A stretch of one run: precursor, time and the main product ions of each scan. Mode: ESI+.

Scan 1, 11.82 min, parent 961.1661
(115.075 12)
(117.090 15)
(175.130 15)
(186.125 12)
(233.173 30)
(244.170 18)
(273.191 24)
(302.206 15)
(331.232 14)
(418.283 13)
(447.303 21)
(505.341 24)
(563.371 15)
(621.408 13)
(737.555 12)
(795.530 14)
(957.764 26)
(958.187 72)
(958.700 52)
(958.775 16)
(959.194 41)
(961.160 100)

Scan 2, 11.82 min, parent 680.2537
(283.262 10)
(337.102 48)
(338.103 8)
(365.135 100)
(366.137 24)

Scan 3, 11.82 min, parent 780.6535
(113.095 5)
(125.132 5)
(168.034 4)
(189.160 5)
(209.119 6)
(211.039 5)
(255.230 100)
(256.233 24)
(283.262 17)
(283.329 5)
(297.276 9)
(301.066 6)
(321.193 6)
(338.107 6)
(346.161 5)
(425.276 4)
(497.366 4)
(754.178 5)
(777.579 5)
(777.650 6)
(778.604 10)
(780.649 14)

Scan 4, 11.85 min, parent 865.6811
(133.088 9)
(137.104 8)
(163.150 9)
(209.153 9)
(217.154 14)
(241.213 11)
(255.232 100)
(299.266 10)
(425.381 7)
(489.350 7)
(565.433 8)
(567.430 11)
(613.487 8)
(793.597 17)
(794.600 8)
(816.070 7)
(839.361 8)
(862.665 8)
(863.579 11)
(863.667 20)
(863.738 8)
(865.689 42)

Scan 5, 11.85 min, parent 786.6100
(121.097 9)
(126.052 10)
(149.133 12)
(195.132 9)
(225.204 15)
(226.946 12)
(243.205 12)
(255.231 14)
(278.196 11)
(307.239 10)
(337.102 26)
(339.110 11)
(445.225 17)
(499.323 10)
(501.278 16)
(533.431 11)
(601.602 10)
(713.522 10)
(782.617 16)
(783.617 33)
(784.637 27)
(786.606 100)

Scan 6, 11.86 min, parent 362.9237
(90.977 14)
(105.033 100)
(106.039 20)
(136.045 6)
(145.022 5)
(158.961 18)
(163.075 69)
(163.124 6)
(164.078 20)
(226.953 10)
(237.164 6)
(243.101 7)
(305.209 6)

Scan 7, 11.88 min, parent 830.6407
(93.070 18)
(123.089 12)
(140.118 11)
(151.097 11)
(184.104 15)
(190.090 16)
(255.229 14)
(256.235 27)
(328.210 11)
(365.120 16)
(366.130 13)
(374.244 13)
(445.355 13)
(517.350 17)
(549.434 31)
(763.585 11)
(827.583 25)
(827.648 17)
(828.052 13)
(828.527 16)
(828.627 25)
(830.631 100)

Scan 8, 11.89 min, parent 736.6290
(99.039 11)
(103.076 22)
(177.123 12)
(189.161 12)
(255.229 100)
(255.269 14)
(256.239 29)
(263.208 11)
(277.216 12)
(283.263 27)
(299.257 13)
(307.262 11)
(325.272 12)
(379.251 13)
(481.371 12)
(602.501 12)
(733.488 13)
(733.547 11)
(733.605 22)
(734.584 28)
(734.716 11)
(736.634 27)

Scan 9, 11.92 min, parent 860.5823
(115.071 8)
(125.093 8)
(157.122 19)
(185.136 7)
(186.118 13)
(227.165 8)
(233.175 16)
(255.212 11)
(291.218 9)
(337.101 10)
(380.243 8)
(423.359 12)
(438.285 8)
(505.329 8)
(526.873 8)
(583.392 7)
(792.596 100)
(793.597 27)
(794.600 9)
(857.666 14)
(857.718 8)
(858.659 8)

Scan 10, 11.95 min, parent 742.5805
(99.078 19)
(107.085 17)
(117.091 12)
(145.086 11)
(164.146 13)
(166.100 11)
(177.165 11)
(256.232 17)
(257.250 11)
(283.256 13)
(309.275 23)
(317.205 13)
(391.279 13)
(405.185 11)
(411.351 22)
(447.286 17)
(505.333 14)
(526.357 12)
(563.363 12)
(739.605 25)
(740.580 23)
(742.584 100)

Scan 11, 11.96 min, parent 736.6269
(255.231 100)
(256.234 17)
(283.262 13)
(297.276 9)
(602.518 5)
(733.565 5)

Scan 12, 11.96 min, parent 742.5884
(107.083 11)
(226.958 9)
(235.156 7)
(283.262 14)
(293.220 8)
(309.277 23)
(389.254 9)
(401.225 7)
(429.263 8)
(485.344 8)
(489.458 8)
(505.329 13)
(622.422 8)
(670.442 7)
(680.482 11)
(737.500 7)
(738.601 8)
(739.593 21)
(740.208 8)
(740.611 14)
(741.030 8)
(742.589 100)

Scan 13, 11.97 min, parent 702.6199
(117.095 5)
(177.112 5)
(241.191 5)
(265.142 4)
(265.189 4)
(283.259 12)
(309.276 100)
(310.278 7)
(311.293 22)
(312.293 5)
(361.227 5)
(365.133 33)
(389.234 5)
(401.225 12)
(403.239 5)
(415.281 5)
(417.250 5)
(591.074 5)
(634.524 4)
(664.635 5)
(699.566 13)
(700.543 21)

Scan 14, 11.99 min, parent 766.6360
(227.204 36)
(228.203 10)
(245.224 9)
(255.233 100)
(256.233 24)
(257.233 9)
(262.253 38)
(280.264 9)
(283.260 9)
(285.181 11)
(467.307 10)
(485.280 12)
(525.346 12)
(572.545 15)
(621.422 10)
(763.529 9)
(763.578 21)
(764.181 17)
(764.520 49)
(764.631 13)
(764.863 10)
(766.638 14)

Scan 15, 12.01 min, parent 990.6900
(99.080 19)
(157.119 21)
(159.137 14)
(175.134 35)
(233.171 28)
(293.191 12)
(302.212 18)
(505.330 12)
(621.421 11)
(679.459 27)
(680.475 13)
(737.512 15)
(795.545 16)
(853.613 13)
(987.198 35)
(987.709 100)
(987.805 14)
(988.216 56)
(988.706 42)
(988.806 11)
(989.178 20)
(990.688 51)

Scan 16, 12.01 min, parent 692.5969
(107.084 5)
(123.115 5)
(151.114 7)
(159.117 11)
(162.100 6)
(225.165 6)
(226.958 5)
(255.231 100)
(256.235 23)
(283.261 33)
(297.170 6)
(297.273 11)
(311.298 9)
(371.249 6)
(377.227 7)
(421.318 6)
(667.794 5)
(689.533 25)
(689.797 6)
(690.515 5)
(690.566 7)
(692.595 11)

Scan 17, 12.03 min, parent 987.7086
(157.121 13)
(159.136 18)
(175.132 28)
(176.135 15)
(206.141 18)
(215.148 13)
(233.174 26)
(244.168 21)
(264.179 18)
(273.184 14)
(291.213 23)
(302.204 23)
(328.749 17)
(331.223 13)
(349.263 10)
(389.255 10)
(445.271 12)
(679.456 14)
(984.725 40)
(985.225 30)
(985.723 42)
(987.707 100)

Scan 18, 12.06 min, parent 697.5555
(151.111 4)
(190.022 3)
(255.229 3)
(256.234 7)
(266.195 3)
(277.103 3)
(277.212 3)
(283.268 7)
(309.273 3)
(311.294 9)
(321.207 3)
(321.239 4)
(401.226 6)
(441.314 4)
(461.475 4)
(583.890 3)
(631.457 4)
(694.599 3)
(695.460 3)
(695.573 19)
(695.953 3)
(697.553 100)

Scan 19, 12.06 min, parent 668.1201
(175.132 42)
(186.123 32)
(215.142 19)
(244.167 42)
(313.195 31)
(365.136 23)
(380.242 20)
(389.248 26)
(438.278 39)
(438.790 21)
(447.293 96)
(448.289 25)
(467.312 28)
(503.317 25)
(505.334 38)
(525.354 19)
(563.380 24)
(621.413 51)
(664.555 48)
(665.565 100)
(666.570 41)
(668.121 64)

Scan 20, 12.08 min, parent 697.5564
(101.058 3)
(125.096 2)
(184.100 3)
(191.142 3)
(215.177 3)
(237.144 4)
(255.228 6)
(256.242 3)
(283.255 3)
(283.282 3)
(290.258 3)
(311.296 4)
(365.125 3)
(370.322 3)
(370.781 4)
(441.308 3)
(632.465 3)
(694.608 6)
(694.977 3)
(695.479 5)
(695.555 13)
(697.554 100)

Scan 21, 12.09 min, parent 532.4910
(158.959 5)
(193.083 8)
(203.186 4)
(227.198 100)
(241.219 4)
(269.249 6)
(337.065 5)
(365.133 12)
(513.371 4)

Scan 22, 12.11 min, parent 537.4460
(90.976 5)
(105.065 5)
(111.047 16)
(135.110 3)
(225.106 5)
(227.201 4)
(238.943 3)
(282.287 6)
(283.286 4)
(299.303 7)
(337.106 4)
(340.369 3)
(420.231 3)
(520.509 3)
(537.445 100)

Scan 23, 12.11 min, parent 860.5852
(115.075 10)
(117.074 4)
(137.104 5)
(166.123 4)
(186.123 13)
(217.156 6)
(327.269 5)
(389.258 9)
(511.339 6)
(523.408 4)
(525.348 7)
(696.598 5)
(737.503 5)
(792.593 100)
(793.598 59)
(794.601 18)
(795.540 5)
(853.569 5)
(857.606 9)
(857.655 9)
(857.721 5)
(858.619 5)

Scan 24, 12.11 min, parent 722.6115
(101.116 6)
(119.086 7)
(153.083 4)
(213.218 6)
(226.945 4)
(227.197 16)
(241.214 5)
(255.230 100)
(256.238 18)
(281.254 5)
(287.172 4)
(309.277 7)
(335.241 5)
(337.102 6)
(366.140 4)
(397.392 5)
(464.271 5)
(667.458 5)
(719.552 7)
(720.542 5)
(720.635 5)
(722.605 8)

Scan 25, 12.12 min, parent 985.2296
(115.074 37)
(117.090 66)
(157.121 63)
(159.141 29)
(175.133 69)
(215.141 33)
(233.176 100)
(273.188 26)
(291.214 48)
(302.207 60)
(349.248 28)
(447.289 26)
(465.348 25)
(505.341 24)
(621.430 25)
(679.458 44)
(737.497 29)
(795.538 30)
(853.586 24)
(912.640 29)
(982.724 27)
(985.223 90)

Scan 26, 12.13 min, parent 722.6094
(107.082 7)
(113.129 6)
(161.058 6)
(217.101 6)
(221.152 7)
(227.197 10)
(228.202 10)
(255.229 100)
(256.231 16)
(281.250 6)
(283.261 20)
(284.280 6)
(310.274 6)
(318.871 6)
(407.305 10)
(439.319 8)
(441.259 6)
(471.367 7)
(667.800 6)
(705.518 6)
(720.600 7)
(722.610 12)

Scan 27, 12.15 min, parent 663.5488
(117.093 13)
(157.121 6)
(175.132 14)
(186.121 7)
(233.173 12)
(291.217 6)
(309.277 11)
(311.289 9)
(313.197 7)
(331.203 8)
(389.249 15)
(409.261 10)
(438.286 10)
(447.290 31)
(448.293 7)
(505.334 25)
(506.331 8)
(525.346 5)
(563.375 15)
(564.379 5)
(621.417 18)
(663.550 100)

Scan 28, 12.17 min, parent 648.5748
(255.231 14)
(337.102 100)
(338.108 16)

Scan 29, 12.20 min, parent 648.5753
(255.231 27)
(256.237 4)
(337.103 100)
(338.107 11)

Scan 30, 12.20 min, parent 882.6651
(90.978 10)
(118.094 11)
(179.087 11)
(187.241 11)
(226.938 10)
(269.243 13)
(283.257 45)
(311.291 22)
(312.292 11)
(335.289 14)
(409.259 13)
(443.341 9)
(445.340 17)
(512.381 9)
(527.430 10)
(679.470 11)
(765.607 14)
(879.652 18)
(880.652 27)
(880.736 20)
(880.962 9)
(882.664 100)

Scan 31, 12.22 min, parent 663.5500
(117.091 10)
(157.123 6)
(175.132 23)
(233.173 11)
(255.158 6)
(309.276 18)
(310.277 6)
(311.292 13)
(313.194 11)
(380.246 16)
(389.251 19)
(390.251 11)
(409.265 12)
(438.287 9)
(447.290 27)
(467.305 12)
(505.331 23)
(506.341 9)
(563.373 18)
(621.413 23)
(622.416 8)
(663.552 100)

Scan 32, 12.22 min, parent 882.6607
(121.097 9)
(151.113 11)
(171.135 9)
(233.148 12)
(269.241 10)
(283.266 42)
(284.260 17)
(296.201 10)
(311.296 20)
(312.294 15)
(341.228 9)
(409.266 10)
(425.326 10)
(541.409 13)
(561.379 9)
(648.509 10)
(779.536 10)
(807.172 10)
(879.683 17)
(880.629 27)
(880.736 18)
(882.666 100)

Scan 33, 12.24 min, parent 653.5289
(337.103 100)
(338.105 23)
(339.110 6)
(653.530 32)

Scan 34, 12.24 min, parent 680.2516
(255.230 14)
(256.234 4)
(337.102 38)
(338.106 6)
(365.134 100)
(366.137 26)

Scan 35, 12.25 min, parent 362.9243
(90.977 7)
(105.033 79)
(106.034 15)
(147.002 9)
(158.963 13)
(163.075 100)
(164.079 19)
(165.089 9)
(226.918 6)
(226.961 10)
(243.098 33)
(262.171 8)

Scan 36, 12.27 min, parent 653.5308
(337.103 100)
(338.106 22)
(653.531 46)

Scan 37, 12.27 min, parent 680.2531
(283.262 5)
(337.103 36)
(338.108 7)
(365.134 100)
(366.138 22)
(367.145 6)

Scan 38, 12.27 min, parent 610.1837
(149.044 20)
(167.055 35)
(221.085 18)
(239.097 33)
(240.094 17)
(255.233 24)
(281.046 14)
(283.260 92)
(284.262 20)
(285.007 53)
(286.011 15)
(287.003 16)
(299.059 56)
(300.060 34)
(303.020 15)
(309.278 43)
(355.070 100)
(356.067 31)
(357.068 19)
(415.041 20)
(418.993 29)
(607.493 18)

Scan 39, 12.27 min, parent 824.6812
(109.062 7)
(117.099 5)
(133.088 7)
(163.153 7)
(173.165 6)
(174.096 5)
(177.111 6)
(189.170 7)
(228.243 8)
(255.231 100)
(256.233 18)
(270.257 6)
(283.268 16)
(305.151 5)
(565.417 6)
(597.478 5)
(802.906 6)
(803.219 6)
(821.604 6)
(821.672 11)
(821.735 8)
(822.679 13)

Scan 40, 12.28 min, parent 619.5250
(125.141 1)
(134.979 1)
(137.154 1)
(147.113 1)
(180.989 2)
(193.082 1)
(195.102 1)
(209.115 1)
(211.203 1)
(233.023 1)
(282.317 1)
(287.257 1)
(309.280 1)
(310.288 2)
(311.290 6)
(333.202 4)
(337.110 2)
(616.924 1)
(617.430 2)
(617.488 4)
(617.927 1)
(619.523 100)

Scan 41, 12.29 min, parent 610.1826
(149.043 9)
(167.052 23)
(221.081 23)
(239.094 39)
(240.091 19)
(268.987 10)
(283.263 92)
(285.007 45)
(299.063 61)
(300.060 25)
(301.073 12)
(303.019 20)
(309.279 80)
(337.099 10)
(344.977 13)
(355.068 100)
(356.072 44)
(357.060 14)
(401.979 9)
(415.037 14)
(416.037 14)
(607.499 16)

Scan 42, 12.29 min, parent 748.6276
(89.063 6)
(107.085 6)
(109.100 8)
(117.090 8)
(133.089 11)
(135.115 5)
(201.173 5)
(219.208 10)
(223.199 6)
(255.231 12)
(257.241 5)
(268.128 6)
(277.132 6)
(281.247 100)
(282.244 23)
(423.302 5)
(423.356 8)
(692.570 6)
(744.606 6)
(745.541 8)
(746.553 6)
(748.617 18)

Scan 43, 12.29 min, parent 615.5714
(283.259 4)
(309.278 100)
(310.282 27)
(311.292 6)
(331.228 7)
(333.199 9)
(357.058 5)

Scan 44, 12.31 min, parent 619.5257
(165.091 2)
(165.128 1)
(167.106 1)
(180.991 2)
(196.098 1)
(211.096 3)
(212.170 1)
(229.161 2)
(269.235 2)
(305.135 1)
(309.275 3)
(310.297 2)
(311.295 5)
(312.295 3)
(333.207 4)
(334.207 2)
(337.114 2)
(550.480 2)
(616.938 5)
(617.425 2)
(617.490 4)
(619.523 100)

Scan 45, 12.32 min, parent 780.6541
(135.115 16)
(147.100 13)
(149.101 8)
(236.174 7)
(241.216 21)
(255.230 100)
(256.231 35)
(283.265 37)
(284.259 6)
(297.270 10)
(371.223 13)
(379.234 6)
(421.354 6)
(429.375 6)
(438.436 6)
(439.366 6)
(467.256 6)
(641.448 9)
(777.604 18)
(778.600 6)
(778.648 8)
(780.651 21)

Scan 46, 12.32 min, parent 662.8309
(115.075 41)
(117.092 57)
(118.096 18)
(157.123 29)
(175.135 63)
(233.173 100)
(273.182 28)
(291.210 19)
(309.277 47)
(310.282 43)
(311.289 45)
(331.205 19)
(380.251 22)
(389.252 69)
(438.291 44)
(447.296 58)
(448.299 19)
(505.333 58)
(563.373 51)
(564.374 28)
(621.411 28)
(621.434 31)

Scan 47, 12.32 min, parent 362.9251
(90.978 8)
(105.034 59)
(106.040 9)
(158.962 20)
(163.075 100)
(164.077 17)
(165.080 7)
(243.098 12)
(244.098 6)
(317.148 5)
(361.219 8)

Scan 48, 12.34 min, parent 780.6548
(109.102 5)
(139.070 5)
(149.134 5)
(158.966 5)
(241.214 10)
(255.232 100)
(256.238 19)
(279.125 4)
(283.261 29)
(291.221 4)
(300.265 5)
(387.310 6)
(400.310 5)
(415.247 5)
(496.323 5)
(641.452 4)
(777.610 8)
(778.553 5)
(778.612 5)
(778.645 6)
(778.695 6)
(780.656 29)

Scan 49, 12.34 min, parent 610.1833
(158.962 33)
(213.117 14)
(221.087 17)
(226.949 23)
(239.089 35)
(240.089 15)
(255.237 14)
(283.262 65)
(299.063 30)
(299.125 15)
(309.277 32)
(337.104 39)
(355.069 100)
(356.080 29)
(357.061 24)
(373.079 26)
(415.045 29)
(418.990 28)
(607.480 32)
(608.522 21)
(608.561 14)
(610.192 22)

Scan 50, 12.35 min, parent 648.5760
(255.231 47)
(256.234 8)
(337.104 100)
(338.109 11)

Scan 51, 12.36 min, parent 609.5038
(91.055 8)
(119.088 7)
(149.051 6)
(167.055 20)
(177.164 6)
(193.199 6)
(226.952 9)
(241.088 6)
(266.134 7)
(283.262 70)
(284.263 16)
(299.065 16)
(309.277 6)
(337.111 11)
(355.070 39)
(356.080 6)
(381.298 6)
(411.361 6)
(520.555 6)
(607.540 9)
(607.959 6)
(609.502 100)

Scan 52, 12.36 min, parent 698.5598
(85.059 4)
(125.096 4)
(150.143 3)
(189.013 3)
(226.949 8)
(251.231 4)
(271.236 5)
(283.270 3)
(309.276 4)
(311.294 9)
(321.233 4)
(329.210 4)
(361.235 4)
(389.225 6)
(389.348 3)
(628.431 5)
(631.469 11)
(680.617 4)
(695.566 16)
(696.532 7)
(696.585 9)
(698.564 100)

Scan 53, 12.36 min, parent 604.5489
(135.120 5)
(147.127 4)
(153.090 6)
(163.022 5)
(173.130 5)
(199.146 6)
(233.111 7)
(255.230 100)
(256.237 16)
(261.106 6)
(282.286 5)
(319.227 6)
(321.235 5)
(365.135 16)
(366.136 15)
(409.264 6)
(438.289 7)
(545.385 6)
(589.459 5)
(601.480 5)
(602.460 4)

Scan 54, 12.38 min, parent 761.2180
(108.087 22)
(117.092 43)
(137.106 25)
(157.121 29)
(175.132 100)
(215.145 25)
(233.173 52)
(247.828 22)
(291.218 32)
(389.271 29)
(409.264 30)
(445.231 36)
(445.290 42)
(447.292 48)
(496.326 28)
(505.329 42)
(564.383 30)
(621.422 24)
(679.467 38)
(737.496 41)
(758.589 26)
(759.594 35)

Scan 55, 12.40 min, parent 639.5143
(96.087 4)
(153.054 4)
(161.134 3)
(179.111 5)
(228.200 5)
(255.230 7)
(279.171 3)
(283.263 71)
(284.267 15)
(285.263 4)
(309.278 47)
(310.278 20)
(311.304 5)
(312.289 4)
(325.199 16)
(328.318 3)
(329.209 7)
(330.223 4)
(337.106 9)
(636.589 10)
(637.536 60)
(639.517 100)

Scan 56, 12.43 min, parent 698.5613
(109.069 4)
(125.136 3)
(148.044 3)
(158.962 3)
(177.111 4)
(243.939 3)
(282.270 5)
(283.258 10)
(309.278 7)
(311.286 4)
(383.219 7)
(411.289 3)
(417.260 6)
(485.301 5)
(525.350 4)
(627.465 4)
(631.474 7)
(680.625 4)
(695.576 20)
(695.625 6)
(696.567 13)
(698.558 100)

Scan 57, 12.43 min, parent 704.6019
(121.098 4)
(255.232 6)
(281.245 55)
(282.249 11)
(283.261 6)
(365.133 100)
(366.140 16)
(702.519 4)

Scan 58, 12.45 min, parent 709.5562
(365.134 100)
(366.139 16)
(367.147 4)
(707.573 7)
(709.557 46)

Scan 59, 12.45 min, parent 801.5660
(117.093 25)
(157.104 13)
(159.135 10)
(175.131 16)
(233.171 17)
(274.212 9)
(325.220 11)
(337.101 9)
(348.234 9)
(360.246 14)
(409.268 13)
(443.342 9)
(525.357 9)
(563.376 11)
(564.394 11)
(612.415 11)
(679.450 9)
(732.618 11)
(736.610 12)
(797.570 10)
(798.641 11)
(799.627 100)

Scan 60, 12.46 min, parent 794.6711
(95.051 6)
(117.097 7)
(135.119 6)
(175.129 10)
(178.131 6)
(233.178 11)
(238.170 7)
(243.943 7)
(255.232 17)
(269.247 21)
(271.251 10)
(275.245 9)
(283.261 100)
(284.273 12)
(312.295 9)
(337.142 7)
(456.317 7)
(458.809 6)
(509.831 7)
(513.312 10)
(560.495 8)
(792.608 18)

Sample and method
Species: Homo sapiens
MS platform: maXis
Study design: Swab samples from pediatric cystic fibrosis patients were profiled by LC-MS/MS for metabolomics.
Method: maXis LC-MS/MS
Clinical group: pediatric cystic fibrosis
Study: Pediatric CF samples
